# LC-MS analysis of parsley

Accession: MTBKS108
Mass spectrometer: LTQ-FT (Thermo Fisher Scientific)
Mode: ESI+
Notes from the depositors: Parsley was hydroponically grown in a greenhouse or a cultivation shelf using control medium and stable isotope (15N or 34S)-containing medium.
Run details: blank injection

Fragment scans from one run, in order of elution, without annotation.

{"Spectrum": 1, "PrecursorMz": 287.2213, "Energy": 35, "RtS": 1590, "data": [[268.6986,100],[246.0092,69],[224.9818,49],[270.9797,29],[186.9886,20],[259.2910,19],[189.1423,19],[270.1448,19],[252.9634,17],[243.1332,16],[223.1474,15],[182.9501,15],[111.0975,14],[163.1967,12],[149.0322,11],[162.1077,11],[215.1938,10],[245.1081,10],[274.1723,9],[190.0916,9],[198.9161,8],[227.0560,8],[175.0169,7],[272.0703,7],[125.1235,7],[273.0581,6],[230.9528,5],[99.0052,5]]}

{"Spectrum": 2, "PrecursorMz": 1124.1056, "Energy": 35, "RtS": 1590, "data": [[891.0815,100],[991.2546,88],[668.4573,85],[1106.5000,70]]}

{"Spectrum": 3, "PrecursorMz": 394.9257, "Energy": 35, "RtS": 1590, "data": [[377.0543,100],[353.8481,69],[320.8664,49],[199.1231,38],[293.7270,36],[351.2544,33],[348.9889,26],[377.6706,26],[264.8076,23],[147.0816,22],[154.9872,20],[338.9876,20],[376.0151,19],[283.1411,18],[366.9094,16],[382.7409,16],[336.0269,15],[379.0064,12],[219.2111,12],[291.1644,10],[280.2147,7],[209.1286,7],[288.1318,7],[133.9864,7],[350.1318,4]]}

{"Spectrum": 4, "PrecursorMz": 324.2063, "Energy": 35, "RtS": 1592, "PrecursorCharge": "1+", "data": [[268.1624,100],[212.0740,3]]}

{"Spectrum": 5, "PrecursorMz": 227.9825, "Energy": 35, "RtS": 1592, "data": [[186.9528,100],[210.0417,7]]}

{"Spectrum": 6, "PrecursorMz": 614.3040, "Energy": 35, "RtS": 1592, "data": [[596.7034,100],[595.9240,87],[590.2673,53],[586.9759,51],[349.1179,35],[472.0437,30],[588.6908,26],[571.9188,26],[591.7514,26],[351.1839,20],[598.9637,17],[556.7333,9],[575.7847,8],[416.9362,7],[577.9330,6]]}

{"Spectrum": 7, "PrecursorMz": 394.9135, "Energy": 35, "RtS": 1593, "data": [[376.9696,100],[354.0895,58],[255.2116,43],[367.8123,42],[338.8768,29],[187.0534,24],[258.9702,14],[367.1039,13],[325.2731,13],[310.1329,13],[275.8723,11],[335.2298,11],[346.0782,11],[321.2592,11],[385.0973,11],[352.1498,9],[151.9649,8],[323.1319,7],[316.9002,7],[239.1447,7],[350.6936,6],[151.0944,6],[291.8258,5],[133.0153,5],[249.1525,5],[379.7967,5],[381.2070,4],[387.0355,3]]}

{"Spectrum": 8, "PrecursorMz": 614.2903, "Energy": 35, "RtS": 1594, "data": [[598.6153,100],[567.7881,95],[595.7505,84],[578.4008,71],[559.6747,53],[585.9633,51],[604.6376,51],[555.6423,41],[460.3314,31],[597.2815,29],[221.0886,28],[463.5284,25],[570.7278,23],[325.9373,19],[554.9263,17],[572.5460,17],[573.6254,15],[308.1964,12],[526.7512,9]]}

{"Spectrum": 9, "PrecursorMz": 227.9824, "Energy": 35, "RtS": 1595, "data": [[186.8530,100],[210.0330,6]]}

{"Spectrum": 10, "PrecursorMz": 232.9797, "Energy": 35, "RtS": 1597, "data": [[191.8423,100],[209.7633,19],[217.9566,14],[176.9865,4],[194.9557,3]]}

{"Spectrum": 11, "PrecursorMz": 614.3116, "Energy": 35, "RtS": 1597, "data": [[595.7601,100],[596.9620,62],[599.6194,25],[575.8712,22],[590.5790,17],[552.1373,13],[398.4253,12],[287.3210,12],[540.9144,9],[478.9315,9],[570.9460,9],[501.7952,8],[566.7051,8],[393.9933,6],[553.8992,4]]}

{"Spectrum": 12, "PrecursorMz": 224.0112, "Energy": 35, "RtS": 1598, "data": [[182.9433,100],[206.9955,56],[208.0921,36],[153.0876,15],[206.0007,10],[200.9204,8],[180.0350,8],[205.1853,7],[152.1483,7],[208.9002,6],[167.1561,5],[164.9055,5],[146.9637,4],[96.0410,3],[187.0454,3],[210.0614,3],[149.0089,2],[69.0710,2],[123.9059,2],[130.9339,2]]}

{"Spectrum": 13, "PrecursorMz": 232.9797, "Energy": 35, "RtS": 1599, "data": [[191.8390,100],[209.8686,18],[217.9173,13],[176.8537,3],[194.8469,3]]}

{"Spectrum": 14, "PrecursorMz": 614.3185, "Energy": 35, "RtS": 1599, "data": [[596.2469,100],[568.1999,79],[560.2609,72],[599.3829,67],[572.8953,30],[570.6054,26],[581.8605,24],[602.4617,20],[568.9827,18],[522.9747,17],[358.3856,12],[525.0928,10],[528.6495,8],[490.0268,8],[586.7920,7],[596.9267,7]]}

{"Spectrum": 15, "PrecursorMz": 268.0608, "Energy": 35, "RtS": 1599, "data": [[212.1115,100],[249.8737,28],[226.9326,24],[240.2086,5],[252.0484,5],[244.9099,4],[81.0353,4],[177.1991,3]]}

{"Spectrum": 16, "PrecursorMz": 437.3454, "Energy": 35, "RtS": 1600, "data": [[392.0820,100],[391.0608,33],[418.9362,33],[396.0677,20],[399.1517,8],[413.8606,7],[397.0714,6],[279.7362,5],[345.2261,5],[148.9430,4],[408.8473,3],[228.0513,2],[321.0823,2],[409.7694,2]]}

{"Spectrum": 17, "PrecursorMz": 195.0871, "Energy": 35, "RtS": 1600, "data": [[137.9784,100],[176.9942,23],[133.0537,9],[151.1013,8],[88.9901,6],[110.0741,4],[178.9595,3]]}

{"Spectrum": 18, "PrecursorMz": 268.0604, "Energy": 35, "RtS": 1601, "data": [[212.0408,100],[249.9836,34],[226.9412,26],[252.1514,12],[244.8038,3],[97.0343,2],[137.0687,2],[201.2382,2],[225.2499,2]]}

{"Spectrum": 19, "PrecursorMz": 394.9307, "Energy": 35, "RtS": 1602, "data": [[353.8935,100],[349.1741,46],[376.8639,44],[336.0646,27],[378.0498,17],[384.8432,15],[210.9569,13],[379.1931,13],[282.9854,13],[292.9017,13],[385.7750,12],[145.0974,12],[339.0874,10],[253.2213,10],[223.2386,9],[311.0741,9],[362.9503,9],[265.1495,8],[383.9611,8],[288.1039,7],[195.1949,7],[219.0366,7],[296.1025,6],[314.8556,6],[159.0491,6],[338.0403,6],[168.8549,5],[308.2892,5]]}

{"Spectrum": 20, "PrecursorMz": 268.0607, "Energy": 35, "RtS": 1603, "data": [[212.2057,100],[250.0691,35],[226.9698,22],[244.8968,5],[225.2375,5],[198.1217,5],[248.9671,4],[210.0920,4],[185.8870,2]]}

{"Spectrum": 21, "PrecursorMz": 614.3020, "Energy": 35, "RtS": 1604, "data": [[596.5515,100],[595.4916,92],[588.8835,62],[567.8134,56],[590.7051,34],[572.3445,33],[599.6751,27],[560.3159,21],[586.6518,19],[594.3981,19],[557.7870,18],[578.0506,8],[485.8826,8],[328.9394,6],[523.7673,6]]}

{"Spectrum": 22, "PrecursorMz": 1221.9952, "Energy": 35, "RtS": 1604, "data": [[1090.1440,100],[990.0712,56],[878.0596,35],[1091.2592,15],[889.9968,15],[978.3624,15],[957.9811,8],[990.9786,6],[779.1001,6],[1070.1896,5],[767.2552,5],[879.2291,4],[653.9349,4],[746.2919,4],[471.1601,4],[754.2627,4],[969.9615,4],[666.3009,3],[866.0045,3],[555.3674,3],[554.2309,2],[534.0582,2],[766.2340,2]]}

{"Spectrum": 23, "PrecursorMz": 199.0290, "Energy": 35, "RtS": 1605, "data": [[157.9805,100],[83.0966,73],[97.0714,60],[107.0022,48],[111.0947,43],[68.9525,37],[81.0097,36],[95.1021,32],[92.9970,30],[99.9236,27],[120.9866,26],[114.0622,23],[163.1348,19],[181.1335,18],[128.1707,16],[86.0351,15],[72.0104,15],[125.1275,14],[79.0275,14],[135.1701,12],[109.0783,11],[67.0875,11],[71.0229,10],[83.9566,10],[156.1908,8],[84.9859,8],[98.0892,6],[123.0526,6]]}

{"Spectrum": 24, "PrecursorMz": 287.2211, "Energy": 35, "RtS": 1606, "data": [[246.0365,100],[269.1787,100],[224.9366,74],[272.9767,54],[270.8806,54],[222.9670,45],[175.1059,36],[269.8343,35],[125.1135,34],[149.1442,32],[187.0865,32],[199.2178,30],[255.2700,25],[245.1304,23],[241.1064,18],[248.8762,16],[189.1538,14],[243.8616,13],[227.1460,13],[271.9015,12],[258.1900,11],[259.1861,11],[228.9323,10],[111.0586,10],[157.1458,10],[109.0180,9],[238.9584,8],[147.1672,7]]}

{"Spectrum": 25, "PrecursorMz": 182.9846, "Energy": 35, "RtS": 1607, "data": [[141.8982,100]]}

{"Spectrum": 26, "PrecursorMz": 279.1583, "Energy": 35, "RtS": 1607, "data": [[204.9180,100],[237.9932,70],[148.9929,34],[260.8828,33],[166.9749,28],[233.0638,7],[262.9772,6],[243.0139,5],[221.2774,4],[201.0722,4],[223.2783,2],[254.7547,2]]}

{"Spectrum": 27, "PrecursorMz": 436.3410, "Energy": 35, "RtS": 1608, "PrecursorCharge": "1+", "data": [[391.1158,100],[390.1058,9],[394.8196,8],[418.1483,6],[148.9627,6],[279.1206,3]]}

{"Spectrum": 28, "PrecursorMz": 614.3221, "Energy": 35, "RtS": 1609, "data": [[611.3171,100],[596.4075,87],[569.7674,43],[576.8039,37],[577.8087,36],[594.8545,36],[573.0067,26],[595.4915,25],[600.4028,22],[585.3325,21],[516.0844,19],[524.0008,19],[525.9628,18],[574.0686,17],[496.9512,11],[597.1016,10],[568.5406,7],[557.5652,6],[561.2664,5]]}

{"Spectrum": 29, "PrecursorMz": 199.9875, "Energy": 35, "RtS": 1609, "data": [[158.9645,100],[111.1023,2]]}

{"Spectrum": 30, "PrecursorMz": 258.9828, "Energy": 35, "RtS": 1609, "data": [[217.8741,100],[241.1227,5],[185.0365,4],[240.2579,3]]}

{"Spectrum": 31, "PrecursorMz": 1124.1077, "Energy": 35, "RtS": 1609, "data": [[1105.5593,100],[992.1299,55],[1122.2450,47],[880.2775,37],[892.5670,28],[1077.6167,12],[879.1062,11],[653.9418,11]]}

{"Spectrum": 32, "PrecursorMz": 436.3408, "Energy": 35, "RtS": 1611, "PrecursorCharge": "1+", "data": [[391.1613,100],[418.0845,3],[394.4295,3],[148.9902,3],[419.2274,2]]}

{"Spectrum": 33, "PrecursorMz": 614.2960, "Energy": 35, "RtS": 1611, "data": [[599.0809,100],[425.1206,75],[577.8337,74],[570.0746,68],[595.9641,60],[232.9265,50],[596.7070,49],[573.0655,39],[574.1771,36],[567.8582,32],[577.2264,29],[599.8688,27],[558.1216,12]]}

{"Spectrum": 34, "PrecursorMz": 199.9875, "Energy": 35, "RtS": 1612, "data": [[158.9580,100],[182.0699,3]]}

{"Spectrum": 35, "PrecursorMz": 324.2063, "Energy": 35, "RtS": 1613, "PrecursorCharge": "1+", "data": [[268.1811,100],[212.1173,3]]}

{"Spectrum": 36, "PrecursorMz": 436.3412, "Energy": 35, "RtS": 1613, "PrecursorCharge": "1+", "data": [[391.0468,100],[390.3803,9],[394.9011,6],[278.9487,3],[260.2714,3],[418.8877,3],[148.9316,2],[418.1883,2]]}

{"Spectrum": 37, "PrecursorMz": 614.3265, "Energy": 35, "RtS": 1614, "data": [[595.7679,100],[568.0043,61],[597.8011,55],[596.8619,46],[588.5286,32],[572.9647,28],[526.1413,26],[585.3124,18],[578.0352,18]]}

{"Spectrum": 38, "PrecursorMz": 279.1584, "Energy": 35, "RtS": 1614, "data": [[237.8134,100],[204.8058,91],[149.0411,56],[166.9959,30],[260.9256,25],[204.1981,7],[251.1502,6],[232.9238,5],[201.1524,5],[159.0648,4],[235.2090,3],[243.1721,3],[264.0999,3],[273.7587,2],[223.0506,2],[192.8992,2]]}

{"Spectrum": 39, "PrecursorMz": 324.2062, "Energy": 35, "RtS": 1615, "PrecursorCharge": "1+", "data": [[268.1523,100],[212.0345,4]]}

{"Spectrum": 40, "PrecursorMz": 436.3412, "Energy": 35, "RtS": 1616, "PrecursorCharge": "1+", "data": [[392.0983,100],[395.8928,21],[418.9173,13],[390.8084,11],[419.9311,8],[428.9223,7],[416.1266,5],[433.9041,4],[381.7518,3],[303.2301,3],[197.0838,3],[413.2942,3],[307.3146,3]]}

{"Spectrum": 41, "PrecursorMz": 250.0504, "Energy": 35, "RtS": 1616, "data": [[208.9820,100],[226.8589,27],[234.0056,8],[173.0125,7],[231.9436,5],[174.1674,4],[193.0127,4],[115.0124,3],[222.0191,2]]}

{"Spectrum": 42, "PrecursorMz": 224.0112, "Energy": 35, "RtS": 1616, "data": [[182.9825,100],[207.0330,47],[208.0531,29],[206.0925,12],[153.0728,12],[209.0353,11],[203.8857,7],[205.1465,7],[200.8805,7],[178.1226,6],[181.0624,6],[195.9515,6],[168.1517,4],[214.9303,4],[125.1015,3],[209.9522,3],[93.0607,3],[180.0276,3],[123.0518,3],[138.1123,2],[121.1595,2],[179.1394,2]]}

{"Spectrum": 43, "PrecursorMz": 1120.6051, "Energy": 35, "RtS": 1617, "data": [[1076.5554,100],[990.2275,87],[1102.4700,35],[1093.2512,33],[864.0698,17]]}

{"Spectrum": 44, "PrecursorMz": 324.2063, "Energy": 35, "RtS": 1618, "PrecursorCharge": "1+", "data": [[268.1724,100],[212.1127,3]]}

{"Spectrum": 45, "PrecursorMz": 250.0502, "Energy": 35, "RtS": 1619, "data": [[208.9920,100],[226.9583,21],[233.9874,7],[173.0620,5],[232.0199,4],[226.2428,3],[114.9391,3],[174.0326,3],[136.0163,3]]}

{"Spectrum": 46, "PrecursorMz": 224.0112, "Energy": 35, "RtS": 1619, "data": [[182.9651,100],[207.1198,55],[208.0298,36],[153.0767,16],[205.0223,11],[178.0846,8],[196.2282,7],[152.0468,7],[200.9348,6],[208.9066,6],[117.1014,4],[121.1002,4],[138.1036,3],[125.9630,3],[197.0162,3],[166.9355,3],[187.0334,3],[215.1490,2],[221.9992,2],[112.0615,2],[198.9555,2],[209.8823,2]]}

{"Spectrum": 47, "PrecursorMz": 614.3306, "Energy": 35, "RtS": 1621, "data": [[596.7914,100],[579.4241,83],[599.1054,64],[522.3420,63],[595.5235,60],[590.7822,52],[569.7515,37],[572.9709,31],[577.9199,31],[330.2513,29],[543.0457,21],[576.0588,13],[518.1783,13],[509.4392,12],[558.2033,12],[555.2017,10]]}

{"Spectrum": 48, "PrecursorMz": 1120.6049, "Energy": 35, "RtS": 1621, "data": [[990.1450,100],[593.4860,33]]}

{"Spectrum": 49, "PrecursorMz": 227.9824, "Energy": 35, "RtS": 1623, "data": [[186.9732,100],[209.9432,3]]}

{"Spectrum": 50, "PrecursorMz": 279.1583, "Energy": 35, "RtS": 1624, "data": [[204.8811,100],[237.8297,74],[149.0149,39],[261.0097,22],[166.9916,20],[236.0622,8],[263.9838,5],[250.9177,4],[235.0453,3],[219.0820,3]]}

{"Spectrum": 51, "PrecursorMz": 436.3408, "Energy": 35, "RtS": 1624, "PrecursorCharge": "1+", "data": [[391.8454,100],[396.0083,14],[428.0475,13],[419.1255,10],[414.9141,8],[187.0797,4],[418.1402,3],[420.4527,3],[232.0308,3],[415.8171,3],[332.9833,3],[307.8199,2],[258.8497,2],[201.2441,2]]}
